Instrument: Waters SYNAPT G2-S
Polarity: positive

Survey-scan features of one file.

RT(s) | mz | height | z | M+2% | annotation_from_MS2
59 | 193.097 | 4.5e3 | - | - |
59 | 367.063 | 4.1e3 | - | - |
59 | 149.046 | 4.0e3 | - | - |
63 | 146.081 | 2.0e4 | - | - |
63 | 344.058 | 1.2e4 | - | - |
63 | 118.086 | 8.8e3 | 1 | - |
63 | 160.108 | 8.3e3 | - | - |
63 | 136.076 | 7.9e3 | - | - |
63 | 122.097 | 7.2e3 | - | - |
63 | 202.118 | 6.8e3 | - | - |
63 | 182.080 | 5.9e3 | - | - |
63 | 384.114 | 5.8e3 | 1 | - |
63 | 235.119 | 5.5e3 | - | - |
63 | 220.119 | 5.1e3 | - | - |
63 | 165.054 | 4.7e3 | - | - |
63 | 123.044 | 4.2e3 | - | - |
63 | 230.103 | 4.1e3 | - | - |
63 | 184.058 | 3.9e3 | - | - |
63 | 383.094 | 3.8e3 | - | - |
63 | 180.102 | 3.7e3 | - | - |
63 | 119.049 | 3.5e3 | - | - |
63 | 212.053 | 3.4e3 | - | - |
63 | 116.107 | 3.2e3 | - | - |
63 | 147.044 | 2.9e3 | - | - |
63 | 215.139 | 2.8e3 | - | - |
63 | 269.111 | 2.6e3 | - | - |
66 | 357.103 | 7.1e3 | 1 | - |
66 | 110.060 | 6.6e3 | - | - |
66 | 284.019 | 6.2e3 | - | - |
66 | 379.085 | 6.1e3 | 1 | - |
66 | 262.038 | 5.5e3 | - | - |
66 | 216.032 | 5.4e3 | - | - |
66 | 199.108 | 5.0e3 | - | - |
66 | 252.073 | 4.9e3 | - | - |
66 | 300.108 | 4.1e3 | - | - |
66 | 199.021 | 3.2e3 | - | - |
66 | 245.062 | 3.2e3 | - | - |
66 | 181.097 | 3.1e3 | - | - |
66 | 204.063 | 3.0e3 | - | - |
66 | 306.002 | 2.8e3 | - | - |
66 | 194.081 | 2.6e3 | - | - |
66 | 190.017 | 2.6e3 | - | - |
71 | 231.084 | 5.1e4 | 1 | - |
71 | 241.154 | 2.4e4 | 1 | - |
71 | 121.065 | 4.3e3 | - | - |
71 | 222.037 | 3.4e3 | - | - |
71 | 341.047 | 2.6e3 | - | - |
74 | 185.067 | 1.5e4 | - | - |
74 | 157.072 | 9.1e3 | - | - |
74 | 256.118 | 7.2e3 | - | - |
74 | 227.077 | 4.9e3 | - | - |
74 | 253.116 | 4.7e3 | - | - |
74 | 129.054 | 4.4e3 | - | - |
74 | 156.138 | 3.5e3 | - | - |
74 | 150.055 | 3.2e3 | - | - |
74 | 149.023 | 3.1e3 | - | - |
74 | 245.160 | 2.8e3 | - | - |
74 | 265.024 | 2.7e3 | - | - |
79 | 120.081 | 4.6e4 | 1 | - |
79 | 174.124 | 2.9e4 | 1 | - |
79 | 125.023 | 1.2e4 | - | - |
79 | 136.039 | 9.7e3 | - | - |
79 | 326.086 | 8.3e3 | - | - |
79 | 144.065 | 6.6e3 | - | - |
79 | 171.063 | 6.5e3 | - | - |
79 | 103.054 | 5.3e3 | - | - |
79 | 180.981 | 3.6e3 | - | - |
82 | 229.155 | 1.2e5 | 1 | 1 |
82 | 153.066 | 7.2e4 | 1 | - |
82 | 151.061 | 2.2e4 | - | - |
82 | 343.063 | 1.8e4 | - | - |
82 | 276.144 | 1.6e4 | - | - |
82 | 173.078 | 5.2e3 | - | - |
82 | 136.931 | 2.9e3 | - | - |
82 | 167.032 | 2.6e3 | - | - |
87 | 154.050 | 4.3e4 | - | - |
87 | 182.067 | 1.3e4 | - | - |
87 | 203.082 | 1.3e4 | 1 | - | C11H11N2O2+
87 | 239.100 | 1.2e4 | - | - |
87 | 218.139 | 1.2e4 | - | - |
87 | 221.092 | 7.3e3 | - | - |
87 | 175.087 | 6.8e3 | - | - |
87 | 166.050 | 6.4e3 | - | - |
87 | 139.003 | 4.2e3 | - | - |
87 | 184.060 | 4.0e3 | - | - |
87 | 311.073 | 3.8e3 | - | - |
87 | 130.065 | 3.8e3 | - | - |
87 | 261.095 | 3.3e3 | - | - |
87 | 158.060 | 2.8e3 | - | - |
91 | 407.115 | 1.6e4 | 1 | - |
91 | 260.149 | 1.5e4 | - | - |
91 | 257.113 | 1.3e4 | 1 | - |
91 | 168.063 | 7.4e3 | - | - |
91 | 232.063 | 3.6e3 | - | - |
94 | 286.128 | 8.0e3 | - | - |
94 | 155.082 | 2.6e3 | - | - |
99 | 262.165 | 3.1e4 | - | - |
99 | 150.091 | 1.2e4 | - | - |
99 | 249.084 | 1.1e4 | 1 | - |
102 | 180.088 | 2.0e5 | 1 | - | C7H10N5O+
102 | 167.056 | 1.5e5 | - | - |
102 | 367.149 | 5.9e4 | - | - | C17H23N2O7+
102 | 231.084 | 4.9e4 | - | - |
102 | 303.095 | 3.9e4 | - | - |
102 | 223.106 | 1.9e4 | - | - |
102 | 110.035 | 8.7e3 | - | - |
102 | 193.046 | 7.7e3 | - | - |
102 | 381.078 | 6.8e3 | - | - |
102 | 253.068 | 4.6e3 | - | - |
102 | 316.096 | 2.9e3 | - | - |
102 | 161.071 | 2.9e3 | - | - |
102 | 210.076 | 2.8e3 | - | - |
107 | 327.068 | 2.1e5 | 1 | - |
107 | 120.081 | 2.0e5 | - | - |
107 | 129.055 | 4.7e4 | - | - |
107 | 166.086 | 3.0e4 | - | - |
107 | 181.097 | 1.9e4 | - | - |
107 | 401.140 | 1.4e4 | - | - |
107 | 248.094 | 1.1e4 | - | - |
107 | 184.097 | 9.0e3 | - | - |
107 | 274.164 | 9.0e3 | - | - |
107 | 170.080 | 8.1e3 | - | - |
107 | 223.095 | 6.7e3 | - | - |
107 | 192.102 | 6.4e3 | - | - |
107 | 118.086 | 6.2e3 | - | - |
107 | 325.053 | 5.0e3 | - | - |
107 | 291.095 | 4.9e3 | - | - |
107 | 240.122 | 4.9e3 | - | - |
107 | 269.149 | 4.7e3 | - | - |
107 | 126.055 | 4.6e3 | - | - |
107 | 180.102 | 4.4e3 | - | - |
107 | 253.118 | 4.4e3 | - | - |
107 | 107.049 | 4.2e3 | - | - |
107 | 138.091 | 4.1e3 | - | - |
107 | 224.092 | 3.7e3 | - | - |
107 | 169.097 | 3.6e3 | - | - |
107 | 125.023 | 3.5e3 | - | - |
111 | 197.067 | 9.9e4 | 1 | - | C7H9N4O3+
111 | 171.063 | 5.4e4 | - | - |
111 | 247.129 | 4.6e4 | 1 | - |
111 | 302.159 | 3.2e4 | - | - |
111 | 346.221 | 2.6e4 | - | - |
111 | 148.112 | 2.2e4 | - | - |
111 | 279.134 | 2.0e4 | - | - |
111 | 227.102 | 1.1e4 | - | - |
111 | 237.123 | 9.4e3 | - | - |
111 | 369.080 | 8.4e3 | - | - |
111 | 255.084 | 8.1e3 | - | - |
111 | 163.061 | 7.4e3 | - | - |
111 | 221.091 | 7.3e3 | - | - |
111 | 196.096 | 6.9e3 | - | - |
111 | 155.070 | 6.0e3 | - | - |
111 | 208.097 | 5.7e3 | - | - |
111 | 222.075 | 5.6e3 | - | - |
111 | 267.134 | 5.5e3 | - | - |
111 | 164.107 | 4.9e3 | - | - |
111 | 269.111 | 4.5e3 | - | - |
111 | 150.055 | 4.3e3 | - | - |
111 | 209.093 | 4.3e3 | - | - |
111 | 254.102 | 4.3e3 | - | - |
111 | 212.091 | 4.1e3 | - | - |
111 | 194.117 | 3.8e3 | - | - |
111 | 178.086 | 3.7e3 | - | - |
111 | 122.025 | 3.5e3 | - | - |
111 | 299.109 | 3.2e3 | - | - |
111 | 257.100 | 3.1e3 | - | - |
111 | 222.112 | 3.0e3 | - | - |
111 | 234.076 | 2.6e3 | - | - |
111 | 286.072 | 2.6e3 | - | - |
116 | 181.072 | 4.0e5 | 1 | 2 |
116 | 207.110 | 2.4e5 | - | - |
116 | 188.070 | 1.5e5 | - | - |
116 | 289.088 | 7.6e4 | - | - |
116 | 151.038 | 7.2e4 | - | - |
116 | 126.091 | 6.6e4 | - | - |
116 | 146.060 | 6.3e4 | - | - |
116 | 275.110 | 4.3e4 | - | - |
116 | 132.102 | 3.1e4 | - | - |
116 | 124.050 | 2.8e4 | - | - |
116 | 201.123 | 2.5e4 | - | - |
116 | 144.081 | 2.2e4 | - | - |
116 | 205.097 | 2.0e4 | - | - |
116 | 277.117 | 2.0e4 | - | - |
116 | 209.128 | 1.7e4 | - | - |
116 | 255.133 | 1.3e4 | - | - |
116 | 197.092 | 1.3e4 | - | - |
116 | 170.060 | 1.1e4 | - | - |
116 | 195.112 | 9.7e3 | - | - |
116 | 314.159 | 9.3e3 | - | - |
116 | 130.050 | 8.8e3 | - | - |
116 | 229.118 | 8.5e3 | - | - |
116 | 110.071 | 7.7e3 | - | - |
116 | 123.044 | 7.6e3 | - | - |
116 | 263.101 | 6.7e3 | - | - |
116 | 198.113 | 5.3e3 | - | - |
116 | 183.113 | 5.2e3 | - | - |
116 | 245.098 | 5.0e3 | - | - |
116 | 142.064 | 5.0e3 | - | - |
116 | 116.071 | 5.0e3 | - | - |
116 | 132.080 | 4.9e3 | - | - |
116 | 224.128 | 4.3e3 | - | - |
116 | 387.161 | 4.1e3 | - | - |
116 | 238.106 | 3.9e3 | - | - |
116 | 206.081 | 3.9e3 | - | - |
116 | 174.091 | 3.8e3 | - | - |
116 | 367.099 | 3.7e3 | - | - |
116 | 154.086 | 3.4e3 | - | - |
116 | 160.076 | 2.9e3 | - | - |
116 | 178.122 | 2.8e3 | - | - |
119 | 333.115 | 6.8e5 | 1 | - |
119 | 319.135 | 2.1e5 | - | - |
119 | 211.057 | 2.1e5 | - | - |
119 | 316.175 | 5.6e4 | - | - |
119 | 121.028 | 5.5e4 | - | - |
119 | 385.145 | 5.3e4 | 1 | - |
119 | 349.088 | 3.7e4 | - | - |
119 | 281.112 | 3.6e4 | 1 | - |
119 | 399.124 | 2.2e4 | 1 | - |
119 | 136.061 | 2.0e4 | - | - |
119 | 281.148 | 1.7e4 | - | - |
119 | 235.107 | 1.7e4 | - | - |
119 | 297.152 | 1.2e4 | - | - |
119 | 213.123 | 1.1e4 | - | - |
119 | 344.206 | 1.0e4 | - | - |
119 | 176.070 | 1.0e4 | - | - |
119 | 190.086 | 9.9e3 | - | - |
119 | 134.060 | 9.8e3 | - | - |
119 | 309.141 | 8.7e3 | - | - |
119 | 361.145 | 6.7e3 | - | - |
119 | 137.060 | 6.3e3 | - | - |
119 | 167.069 | 5.1e3 | - | - |
119 | 567.129 | 4.3e3 | - | - |
119 | 210.112 | 4.0e3 | - | - |
119 | 326.159 | 3.9e3 | - | - |
119 | 163.039 | 3.6e3 | - | - |
119 | 128.070 | 3.5e3 | - | - |
119 | 223.058 | 3.4e3 | - | - |
119 | 164.070 | 3.3e3 | - | - |
119 | 218.081 | 3.2e3 | - | - |
119 | 225.074 | 3.2e3 | - | - |
119 | 437.103 | 3.2e3 | - | - |
119 | 251.101 | 3.1e3 | - | - |
119 | 262.108 | 2.7e3 | - | - |
123 | 185.080 | 3.8e4 | - | - |
123 | 162.055 | 2.4e4 | - | - |
123 | 261.123 | 1.2e4 | - | - |
123 | 153.055 | 1.2e4 | - | - |
123 | 134.096 | 1.0e4 | - | - |
123 | 125.060 | 6.7e3 | - | - |
123 | 427.156 | 6.3e3 | - | - |
123 | 165.054 | 6.2e3 | - | - |
123 | 327.141 | 6.2e3 | - | - |
123 | 425.141 | 5.9e3 | - | - |
123 | 252.085 | 5.3e3 | - | - |
123 | 403.156 | 5.3e3 | - | - |
123 | 325.125 | 5.2e3 | - | - |
123 | 149.059 | 5.2e3 | - | - |
123 | 195.064 | 4.5e3 | - | - |
123 | 425.103 | 3.9e3 | - | - |
123 | 236.091 | 3.8e3 | - | - |
123 | 441.171 | 3.8e3 | - | - |
123 | 371.093 | 3.7e3 | - | - |
123 | 207.064 | 3.4e3 | - | - |
123 | 194.081 | 3.4e3 | - | - |
123 | 383.093 | 3.1e3 | - | - |
123 | 439.120 | 3.0e3 | - | - |
123 | 278.102 | 2.8e3 | - | - |
123 | 227.089 | 2.7e3 | - | - |
128 | 197.128 | 3.1e4 | - | - |
128 | 147.044 | 1.6e4 | - | - |
128 | 391.099 | 1.5e4 | 1 | - |
128 | 383.129 | 1.4e4 | 1 | - |
128 | 272.092 | 1.4e4 | - | - |
128 | 401.140 | 8.9e3 | - | - |
128 | 263.138 | 8.5e3 | - | - |
128 | 379.098 | 4.6e3 | - | - |
128 | 311.146 | 3.4e3 | - | - |
128 | 181.085 | 3.3e3 | - | - |
128 | 193.049 | 3.0e3 | - | - |
128 | 235.059 | 2.6e3 | - | - |
128 | 199.095 | 2.6e3 | - | - |
132 | 407.187 | 2.3e5 | - | - |
132 | 395.093 | 2.5e4 | 1 | - |
132 | 183.080 | 1.7e4 | - | - |
132 | 381.114 | 1.2e4 | - | - |
132 | 103.039 | 1.2e4 | - | - |
132 | 443.150 | 1.0e4 | - | - |
132 | 235.117 | 8.6e3 | - | - |
132 | 191.091 | 8.1e3 | - | - |
132 | 219.063 | 7.7e3 | - | - |
132 | 439.155 | 7.5e3 | - | - |
132 | 323.168 | 7.4e3 | - | - |
132 | 133.086 | 7.4e3 | - | - |
132 | 393.078 | 7.2e3 | - | - |
132 | 179.070 | 7.1e3 | - | - |
132 | 285.085 | 6.7e3 | - | - |
132 | 423.126 | 6.2e3 | - | - |
132 | 279.143 | 5.6e3 | - | - |
132 | 177.112 | 5.5e3 | - | - |
132 | 192.065 | 5.2e3 | - | - |
132 | 152.070 | 4.9e3 | - | - |
132 | 225.123 | 3.4e3 | - | - |
132 | 165.070 | 3.4e3 | - | - |
132 | 161.096 | 2.6e3 | - | - |
137 | 130.050 | 1.6e6 | - | - |
137 | 265.118 | 9.7e5 | - | - | C13H16N2O4 [M+H]+
137 | 248.091 | 2.8e5 | - | - |
137 | 136.076 | 2.2e5 | - | - |
137 | 129.066 | 2.0e5 | - | - |
137 | 247.107 | 1.6e5 | - | - |
137 | 147.077 | 1.0e5 | - | - |
137 | 219.113 | 4.7e4 | - | - |
137 | 220.097 | 3.4e4 | - | - |
137 | 102.055 | 2.4e4 | - | - |
137 | 267.121 | 1.3e4 | - | - |
140 | 118.065 | 3.7e5 | - | - |
140 | 451.213 | 3.2e5 | - | - |
140 | 213.091 | 9.8e4 | - | - |
140 | 177.055 | 3.5e4 | 1 | - |
140 | 123.044 | 2.2e4 | - | - |
140 | 467.187 | 2.1e4 | - | - |
140 | 145.029 | 1.7e4 | - | - |
140 | 340.175 | 1.5e4 | - | - |
140 | 243.134 | 1.2e4 | - | - |
140 | 274.068 | 1.2e4 | - | - |
140 | 152.062 | 9.4e3 | - | - |
140 | 180.065 | 9.0e3 | - | - |
140 | 397.109 | 7.5e3 | - | - |
140 | 353.083 | 6.6e3 | - | - |
140 | 153.069 | 4.7e3 | - | - |
145 | 465.193 | 1.1e5 | - | - |
145 | 130.066 | 6.3e4 | 1 | - |
145 | 199.075 | 6.5e3 | - | - |
145 | 425.176 | 5.9e3 | 1 | - |
145 | 316.211 | 5.8e3 | - | - |
145 | 318.227 | 5.5e3 | - | - |
145 | 339.104 | 4.6e3 | - | - |
145 | 285.130 | 3.9e3 | - | - |
145 | 209.080 | 3.3e3 | - | - |
145 | 139.076 | 2.7e3 | - | - |
149 | 283.115 | 1.2e5 | - | - |
149 | 302.196 | 8.5e4 | - | - |
149 | 167.105 | 7.8e3 | - | - |
149 | 162.055 | 6.7e3 | - | - |
149 | 326.196 | 5.9e3 | - | - |
149 | 423.161 | 5.9e3 | - | - |
149 | 435.127 | 5.7e3 | 1 | - |
149 | 359.111 | 4.1e3 | - | - |
149 | 309.130 | 4.1e3 | - | - |
149 | 453.207 | 3.7e3 | - | - |
149 | 390.125 | 3.2e3 | - | - |
152 | 345.151 | 4.1e4 | - | - |
152 | 381.116 | 3.1e4 | - | - |
152 | 239.089 | 2.2e4 | - | - |
152 | 367.135 | 1.1e4 | - | - |
152 | 146.060 | 9.4e3 | - | - |
152 | 205.086 | 8.1e3 | - | - |
152 | 269.136 | 6.5e3 | - | - |
152 | 135.117 | 4.9e3 | - | - |
152 | 260.185 | 4.8e3 | - | - |
152 | 355.098 | 3.8e3 | - | - |
152 | 465.136 | 3.6e3 | - | - |
152 | 533.124 | 3.6e3 | - | - |
152 | 191.106 | 2.8e3 | - | - |
152 | 276.085 | 2.8e3 | - | - |
152 | 353.120 | 2.7e3 | - | - |
152 | 491.115 | 2.7e3 | - | - |
152 | 463.120 | 2.6e3 | - | - |
157 | 369.151 | 5.5e4 | - | - |
157 | 374.084 | 4.9e4 | - | - |
157 | 225.110 | 4.5e4 | 1 | - |
157 | 130.050 | 3.1e4 | - | - |
157 | 328.211 | 2.1e4 | 1 | - |
157 | 208.095 | 7.8e3 | - | - |
157 | 266.102 | 6.6e3 | - | - |
157 | 135.044 | 5.4e3 | - | - |
157 | 471.218 | 5.0e3 | - | - |
157 | 250.106 | 4.3e3 | - | - |
157 | 242.080 | 3.6e3 | - | - |
157 | 306.096 | 3.3e3 | - | - |
157 | 373.146 | 3.1e3 | - | - |
157 | 149.096 | 3.1e3 | - | - |
157 | 411.126 | 3.0e3 | - | - |
157 | 377.083 | 2.8e3 | - | - |
161 | 241.104 | 5.0e4 | - | - |
161 | 199.021 | 3.3e4 | - | - |
161 | 211.144 | 2.9e4 | - | - |
161 | 451.192 | 1.5e4 | - | - |
161 | 330.226 | 1.1e4 | - | - |
161 | 177.127 | 7.8e3 | - | - |
161 | 387.125 | 7.7e3 | - | - |
161 | 365.119 | 6.7e3 | - | - |
161 | 176.070 | 6.3e3 | - | - |
161 | 236.092 | 5.2e3 | - | - |
161 | 223.094 | 4.9e3 | - | - |
161 | 429.209 | 4.8e3 | - | - |
161 | 207.100 | 4.3e3 | - | - |
161 | 190.086 | 4.2e3 | - | - |
161 | 119.086 | 3.4e3 | - | - |
161 | 263.089 | 3.0e3 | - | - |
